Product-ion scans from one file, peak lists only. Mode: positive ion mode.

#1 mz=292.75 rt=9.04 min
273.92	10000
274.98	7725
209.94	7432
276.02	6606
192.91	6250
262.95	2012
247.90	1282
225.99	1147
263.96	1121
245.99	1083
282.90	1078
249.16	1077
232.04	1003
232.81	970
231.10	942
148.01	911
265.06	765
283.86	751
276.94	719
261.98	712
203.05	660
270.54	656
130.08	655
246.89	651
233.78	622
160.02	584
208.05	530
230.15	527

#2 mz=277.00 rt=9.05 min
146.96	10000
259.01	4958
257.97	4792
147.92	2971
129.93	1398
259.98	786
247.96	497
239.95	425
235.04	413

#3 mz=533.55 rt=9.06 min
362.07	10000
190.96	4128
443.02	3330
191.97	2445
515.15	1110
514.07	1011
516.14	804
380.99	750
486.85	695
189.90	569
365.03	443
352.97	426
363.11	406

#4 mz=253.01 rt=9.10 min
207.98	10000
234.99	6738
148.88	5352
234.00	4619
192.93	4548
193.95	3206
164.96	3157
225.01	2942
207.07	2247
194.98	1509
209.02	1509
191.98	1467
224.11	1401
236.07	1243
166.00	903
215.97	856
237.12	782
243.54	781
210.15	779
205.95	748
211.01	728
129.93	707
175.00	600
149.92	568
175.89	552
182.14	494
191.02	480
244.58	441

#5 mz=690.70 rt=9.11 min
509.06	10000
527.16	9277
629.14	6118
365.03	3159
510.05	2377
346.97	2272
528.10	2144
671.12	1833
630.14	1598
529.08	880
672.17	812
511.16	514
366.09	506
631.21	435
569.08	416

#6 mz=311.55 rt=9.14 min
293.13	10000
294.09	2942
275.11	2322
211.18	1986
282.89	1974
266.18	1852
265.01	1826
230.35	1692
266.92	1465
284.11	1364
269.30	1359
302.92	1174
292.26	1172
182.14	961
251.02	956
295.05	928
287.06	869
238.96	843
212.26	837
232.05	807
183.20	795
251.77	787
268.70	758
269.82	750
240.07	738
237.06	733
254.01	690
198.16	689

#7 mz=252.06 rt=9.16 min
190.94	10000
232.97	4861
207.93	4792
223.01	4714
234.00	4041
148.90	2900
165.99	2134
192.86	1952
235.05	1808
207.01	1499
164.92	1344
242.04	1235
204.89	1021
224.89	891
109.96	756
189.94	720
135.99	718
137.06	706
191.95	680
209.98	565
178.16	534
223.96	506
215.08	482
236.04	448
188.95	447
208.86	422
172.08	412

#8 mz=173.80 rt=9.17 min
130.99	10000
144.97	4111
155.97	3027
127.00	2478
116.05	1731
117.04	1550
131.92	1523
154.94	1322
127.97	1300
146.02	894
105.05	848
91.02	586
158.16	580
160.44	554
113.05	540
119.13	459
113.96	440

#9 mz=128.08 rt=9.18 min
108.96	10000
109.95	5684
82.99	2489
83.95	1465
81.97	1126
99.01	1094
84.95	951
85.99	906
100.05	751
80.97	487
128.03	423

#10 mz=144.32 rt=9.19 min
134.45	10000
132.17	3750
125.93	3582
83.94	3284
97.97	2893
117.07	2629
135.02	1547
96.93	1060
84.93	914
115.94	848
127.06	842
129.06	820
124.90	797
123.59	702
122.99	661
59.98	528
132.99	437
102.07	426
129.93	409

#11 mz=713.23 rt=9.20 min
695.17	10000
669.18	5181
696.18	4155
694.17	3806
592.02	3406
369.98	3176
654.09	3069
668.23	2515
370.98	2512
527.04	2209
666.01	2164
667.05	2137
651.95	2042
532.01	1957
566.02	1915
670.24	1826
698.14	1730
652.98	1594
540.57	1593
593.07	1592
551.10	1575
533.06	1495
543.02	1378
621.60	1377
550.03	1351
541.33	1305
693.27	1298
207.97	1180

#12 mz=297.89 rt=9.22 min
279.01	10000
280.99	7500
279.99	6982
237.99	4885
250.80	3452
268.97	2651
168.97	2048
237.09	1892
270.00	1749
135.96	1724
207.22	1716
252.09	1556
253.01	1481
287.95	1456
170.02	1404
186.11	1394
266.93	1143
196.97	1129
238.89	1057
268.10	1046
288.55	1041
281.97	1023
216.39	992
271.12	981
253.98	819
226.08	816
212.06	797
168.04	791

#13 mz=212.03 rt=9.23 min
199.80	10000
192.97	4839
193.97	4065
183.01	2881
149.95	2625
195.03	1299
83.98	1116
166.00	1072
86.00	912
151.08	867
141.01	828
175.04	792
69.93	733
190.90	706
155.07	657
169.01	621
164.98	588
167.05	587
184.01	575
208.60	575
180.96	515
200.42	435
151.97	428

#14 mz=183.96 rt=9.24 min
164.98	10000
165.92	6172
104.92	3806
141.88	3252
154.94	3252
173.97	2139
139.88	1311
123.11	1134
137.96	1024
136.94	973
153.11	959
155.92	920
97.07	757
174.83	695
147.17	592
126.86	468
145.04	427
159.77	403
139.02	401

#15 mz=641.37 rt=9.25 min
622.28	10000
623.30	3936
365.23	3755
621.26	3562
366.22	3262
383.19	2069
384.23	1859
351.20	1798
352.22	1447
369.19	1033
594.94	911
469.83	745
297.97	731
581.02	721
521.02	697
370.31	674
367.32	659
512.15	646
550.83	586
460.93	583
624.30	565
593.97	553
299.07	541
385.21	539
380.25	524
479.15	490
511.09	480
605.32	443

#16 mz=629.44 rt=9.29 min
610.16	10000
611.07	7866
468.16	4114
467.06	3240
569.12	2896
581.95	2383
583.02	2284
449.01	2026
568.29	1957
593.26	1920
373.18	1892
612.14	1781
538.17	1541
457.62	1490
508.98	1451
353.22	1425
386.21	1361
585.18	1277
457.10	1130
539.17	1096
510.14	1091
447.98	1070
482.03	1062
592.38	1030
352.17	1009
514.16	1000
385.24	992
440.29	981

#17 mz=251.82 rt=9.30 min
190.87	10000
232.93	5488
234.01	4626
223.01	4565
208.00	3838
165.96	2810
192.92	2352
148.90	2240
241.92	1794
205.00	1752
207.00	1509
178.09	1400
235.02	1191
243.22	1149
164.95	1120
110.07	1098
193.98	1064
242.50	845
209.01	831
137.02	699
191.88	679
224.14	676
225.01	621
194.95	555
169.31	519
210.07	502
220.96	497
121.90	493

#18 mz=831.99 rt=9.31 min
812.35	10000
671.25	6079
813.19	4849
813.71	3582
815.60	3411
814.46	2917
786.23	2554
509.18	2383
669.15	2224
489.07	1974
713.40	1957
771.18	1956
787.47	1869
670.22	1722
588.39	1320
750.11	1255
715.39	1220
711.17	1146
561.37	1091
660.19	1068
771.94	883
712.30	875
579.46	872
686.22	839
549.04	782
818.92	776
683.98	754
653.27	739

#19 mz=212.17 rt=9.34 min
199.75	10000
193.95	8325
195.00	6006
193.02	5420
183.04	5361
149.98	4092
200.38	2783
86.07	2347
141.01	2103
166.08	1875
190.94	1617
69.97	1431
84.09	1306
150.92	1210
183.96	1066
168.97	972
167.11	964
165.10	891
167.92	757
174.98	731
180.90	687
154.94	637
116.01	632
202.76	629
151.97	548
208.77	547
191.75	522
169.92	521

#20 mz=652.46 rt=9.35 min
633.24	10000
635.33	7681
634.27	6094
472.10	3064
351.19	2729
480.41	2705
552.05	2581
365.15	2559
605.18	2172
379.10	1729
310.05	1689
561.60	1666
607.18	1630
591.13	1578
606.16	1450
383.12	1443
345.29	1400
471.22	1323
505.06	1296
481.39	1289
509.18	1265
369.21	1252
366.27	1084
527.24	1083
325.07	1058
397.22	1058
531.74	1035
591.87	1013

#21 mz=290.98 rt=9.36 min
200.00	10000
272.95	7632
230.97	6235
271.98	5371
219.06	4844
273.95	3281
280.93	2825
262.02	1685
263.00	1682
174.96	1622
158.98	1549
185.02	1488
176.07	1420
281.77	1410
245.08	1398
234.87	1285
264.05	1165
233.12	1108
260.26	1084
249.11	1020
275.19	868
230.02	833
104.94	820
282.51	778
247.00	703
222.97	658
220.12	610
246.03	609

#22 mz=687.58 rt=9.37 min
516.08	10000
527.10	9590
509.11	8467
629.10	7686
516.74	3433
515.14	2524
365.02	2355
671.13	1681
347.04	1638
563.91	1364
344.88	986
434.03	869
614.11	836
669.22	806
517.26	745
670.16	721
668.03	676
597.14	575
599.23	542
506.95	522
641.00	518
435.16	493
467.07	480
668.54	479
565.00	446
506.01	445
569.17	443
525.01	424

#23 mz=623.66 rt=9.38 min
605.19	10000
443.15	7969
351.23	4033
604.18	3210
606.15	2035
577.14	1840
533.04	1442
369.17	1388
452.03	1183
451.11	1176
523.10	1165
442.11	1140
563.05	991
283.01	938
562.07	903
549.15	876
229.14	814
337.21	796
461.08	789
477.03	782
338.06	758
281.00	750
508.24	746
280.02	739
475.96	689
357.03	667
494.06	646
587.29	640

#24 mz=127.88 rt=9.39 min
108.94	10000
109.95	4919
83.97	1921
98.92	1245
81.92	1030
84.92	699
99.96	662
85.93	627
83.06	609
127.94	575
69.00	565
80.97	518
70.99	429

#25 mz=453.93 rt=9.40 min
363.75	10000
363.10	8604
435.08	4202
362.33	4075
436.09	3750
393.93	2197
273.95	1384
437.09	1184
407.73	1168
410.07	1088
406.91	1010
408.24	1000
364.84	983
424.10	815
272.98	759
409.08	758
266.24	726
392.98	712
324.83	604
337.18	591
372.82	582
339.10	581
342.87	544
291.05	544
283.77	542
292.07	527
347.95	518
373.53	483

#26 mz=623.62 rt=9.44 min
605.23	10000
443.12	8267
532.99	5693
351.17	4358
606.27	2710
577.07	2428
451.42	1969
604.24	1859
444.22	1858
549.22	1792
369.15	1349
578.10	1244
229.12	1142
337.15	1097
281.01	1071
562.98	1035
523.03	981
283.00	942
279.99	939
442.17	909
494.01	838
452.38	817
352.24	816
381.01	769
493.05	746
476.07	717
460.10	712
461.07	690

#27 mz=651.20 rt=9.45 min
633.26	10000
632.20	6899
604.07	3491
560.35	3203
471.02	3030
590.28	2954
365.10	2788
351.22	2759
508.14	2617
478.95	2542
605.27	2307
552.06	2250
470.08	2177
308.96	2051
307.98	1703
591.35	1692
369.24	1666
634.25	1589
480.22	1494
505.11	1436
523.22	1423
383.19	1332
533.16	1299
479.64	1250
478.04	1234
504.15	1229
551.22	1061
568.23	1050

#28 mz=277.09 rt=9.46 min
146.98	10000
258.98	7192
257.96	6094
147.91	2191
129.95	1444
267.43	1165
259.96	844
247.98	691
249.00	641
240.05	607
230.86	599
185.98	590
129.02	476
246.45	439
186.77	420
203.02	417

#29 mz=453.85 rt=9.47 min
363.09	10000
363.61	7739
435.11	4370
362.37	3506
436.07	3162
364.31	2180
394.04	1519
408.08	1383
393.01	1348
437.03	1316
407.04	1183
274.01	1036
266.11	897
306.95	692
283.18	672
291.94	665
365.15	592
291.05	566
338.11	558
313.14	557
410.19	498
434.17	475
340.23	470
324.90	435
423.95	420
423.07	418
438.09	413

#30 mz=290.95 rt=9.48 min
199.94	10000
272.04	5098
272.97	4941
219.08	3469
280.92	3315
230.92	3127
175.05	1533
160.94	1389
245.94	1064
184.93	997
274.05	889
159.07	834
259.92	793
129.03	782
205.02	759
262.90	745
244.98	694
248.08	661
282.69	612
264.14	562
262.13	526
174.00	501
233.03	500
208.09	468
130.03	459
248.90	446
254.10	418
200.70	415

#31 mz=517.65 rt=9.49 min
365.02	10000
345.10	8853
426.80	5757
435.10	4634
426.02	4609
336.94	4016
499.22	3914
443.04	3865
345.83	3618
498.15	3464
435.84	3286
500.20	3176
354.09	2715
381.03	2590
251.02	2462
471.04	1968
366.05	1802
486.07	1799
398.94	1469
456.94	1437
401.14	1233
456.12	1182
173.97	1100
338.10	1067
506.99	1029
387.04	991
264.24	978
443.62	928

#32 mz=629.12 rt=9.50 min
609.27	10000
610.26	3503
352.24	2634
353.25	2094
611.21	1700
351.23	1212
468.13	1138
370.23	1052
371.25	975
467.04	935
457.01	786
581.95	728
569.04	687
582.97	683
568.22	676
385.15	601
593.29	521
354.20	482
537.75	479
373.27	478
386.13	459
511.31	453
544.02	444
448.08	442
509.24	440

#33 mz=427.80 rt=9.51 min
380.96	10000
366.95	4175
398.17	2363
398.88	1770
409.14	1665
320.85	1377
382.01	1265
410.13	1178
345.56	1094
336.62	626
291.93	614
273.95	606
298.06	594
396.92	542
354.04	528
135.93	493
367.94	487
256.02	473
346.12	468
361.96	449
408.28	448
411.05	420

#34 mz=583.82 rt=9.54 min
565.23	10000
323.17	5957
341.18	2245
566.21	1794
309.15	1455
403.01	1127
324.19	895
337.27	827
240.97	773
327.21	557
305.14	482
564.22	466

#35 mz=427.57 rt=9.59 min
380.94	10000
366.96	4231
398.49	3179
345.14	1948
381.89	1564
409.09	1533
345.89	1265
320.92	1213
410.09	1125
408.16	908
336.60	789
397.50	739
255.91	717
362.01	692
292.00	682
354.00	577
336.00	571
298.08	556
273.96	526
368.08	447
337.87	417

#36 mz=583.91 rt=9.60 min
565.20	10000
323.17	6621
566.24	3923
341.13	2274
309.20	2273
324.14	1444
403.00	1041
337.20	930
240.92	927
327.16	703
412.48	527
338.13	522
310.14	512
305.14	495
355.27	425
413.12	425
437.05	405

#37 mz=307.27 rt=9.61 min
288.95	10000
288.00	5576
246.01	5210
246.91	5093
173.95	3911
260.95	2817
262.07	2129
260.00	1594
190.08	1589
276.93	1489
278.12	1439
289.91	1411
175.06	1324
235.09	1268
264.04	1052
264.82	1045
280.13	1006
245.07	1001
178.08	837
161.93	826
272.99	800
207.03	790
212.06	781
249.15	778
276.18	748
297.19	739
237.06	720
263.04	683

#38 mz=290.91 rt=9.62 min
273.14	10000
272.01	8696
199.94	6689
231.00	6455
219.00	5986
274.06	2649
280.80	2244
185.01	2230
200.70	2029
161.05	1890
159.02	1775
245.05	1582
246.07	1439
175.13	1387
263.08	1344
254.03	1342
229.99	1335
234.84	1287
262.07	1259
233.16	1216
244.06	1209
247.15	1096
202.80	1071
248.21	1063
264.10	970
174.06	905
246.60	760
232.06	732

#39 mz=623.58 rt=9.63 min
605.24	10000
443.26	7339
351.21	4424
606.20	2527
532.90	2278
604.12	2230
577.09	1986
369.24	1747
563.00	1495
451.07	1300
282.90	1276
523.14	1255
229.10	1192
280.04	1054
549.16	1031
444.34	1005
576.03	940
337.15	913
452.27	881
442.19	855
475.95	801
280.82	790
395.00	752
563.90	751
324.92	744
578.06	715
323.17	711
581.08	673

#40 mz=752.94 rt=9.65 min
734.24	10000
735.12	7349
733.36	6323
591.07	5806
633.13	4907
391.10	4751
411.15	4729
692.15	4563
708.46	4324
706.84	3945
470.04	3257
471.05	3149
662.03	3062
647.40	2996
652.27	2705
637.22	2703
428.10	2629
706.04	2612
590.20	2487
679.42	2388
663.26	2104
573.18	2084
529.87	1886
693.16	1650
531.22	1581
552.05	1521
605.00	1467
589.48	1448

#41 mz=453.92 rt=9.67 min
362.97	10000
363.59	3618
435.17	2551
436.12	1665
362.09	1091
364.12	1001
393.93	841
407.18	679
437.24	662
273.91	568
392.84	533
324.16	473
408.12	441
266.03	402

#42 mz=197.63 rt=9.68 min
154.04	10000
179.94	5244
180.96	1458
178.97	1379
162.94	1158
169.04	833
84.97	673
154.99	606
150.95	579
169.97	545
137.93	530
152.03	510

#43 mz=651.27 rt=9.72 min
633.34	10000
632.29	9194
590.16	3936
604.01	3916
471.02	3828
470.01	3752
351.23	3728
365.15	3237
508.17	2727
560.90	2659
479.16	2617
552.08	2249
605.17	2205
307.96	2000
488.11	1986
533.16	1819
478.57	1730
369.13	1713
591.17	1707
479.86	1656
507.18	1656
523.18	1620
535.28	1603
505.10	1555
308.97	1550
606.13	1534
575.23	1517
550.22	1459

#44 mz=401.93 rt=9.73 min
383.12	10000
384.16	3647
354.92	1544
285.12	1351
365.01	1166
341.00	823
357.02	646
311.97	619
385.22	526
286.10	519
355.98	513
270.08	473
392.09	454
311.03	409

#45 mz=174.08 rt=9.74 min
155.94	10000
115.94	3792
157.04	3518
131.88	3455
154.99	2959
113.96	2615
158.12	2328
127.94	2206
130.99	1488
126.97	1425
145.00	1394
59.99	1393
112.96	1278
130.08	1157
132.98	828
83.97	637
161.56	632
128.93	595
114.97	569
146.00	529
70.01	468
147.06	452
164.74	446

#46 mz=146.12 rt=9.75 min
129.94	10000
128.97	1531
128.00	1164

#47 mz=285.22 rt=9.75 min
267.01	10000
266.00	7944
151.96	7617
268.06	6528
224.01	4468
257.01	2333
254.11	2084
238.91	1683
239.99	1523
242.01	1481
225.09	1477
194.92	1364
147.96	1349
275.35	1348
269.17	1282
238.03	1245
129.96	1238
251.00	1046
193.97	1037
212.07	854
240.96	828
166.12	802
247.99	774
255.90	729
184.99	677
169.00	674
223.01	650
208.04	626

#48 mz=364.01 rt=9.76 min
202.92	10000
346.99	2140
304.94	1951
273.00	500

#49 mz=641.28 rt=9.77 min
621.39	10000
622.42	5811
365.17	4771
383.24	3564
366.20	2517
351.23	2449
623.42	2288
384.21	928
352.28	850
369.23	787
460.93	554
379.25	531
367.19	529
299.01	524
594.94	510
605.15	492
397.23	450
511.21	431
385.31	422

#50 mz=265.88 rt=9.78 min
204.88	10000
121.99	3074
246.96	2478
248.00	1848
143.96	1575
218.91	1393
256.16	1076
205.92	1041
165.95	541
248.99	513
222.84	506
152.08	493
219.95	443
222.13	424

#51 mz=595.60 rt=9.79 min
527.07	10000
548.98	6079
577.19	3704
323.20	1602
415.06	1538
252.90	1447
576.12	1442
578.14	1169
324.76	983
432.01	703
365.05	700
251.90	666
429.00	632
341.24	623
423.23	564
550.10	519
424.19	508
534.86	502
475.06	499
488.88	476
280.01	432
283.04	400

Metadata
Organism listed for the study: Data from multiple bacteria
Mass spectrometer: LTQ FT
Preparation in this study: Direct infusion of bacterial extracts or nanoDESI-MS/MS sampling from agar cultures on LTQ FT instrument.
Study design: Bacterial extracts and colonies were analysed by direct infusion or nanoDESI tandem MS to demonstrate molecular networking for dereplication of known natural products. Eight bacterial samples with 14 known compounds were networked together.
Medium: ISP2 agar
Method: nanoDESI-MS/MS direct sampling
Study: Molecular networking as a dereplication strategy -Figure 4
MassIVE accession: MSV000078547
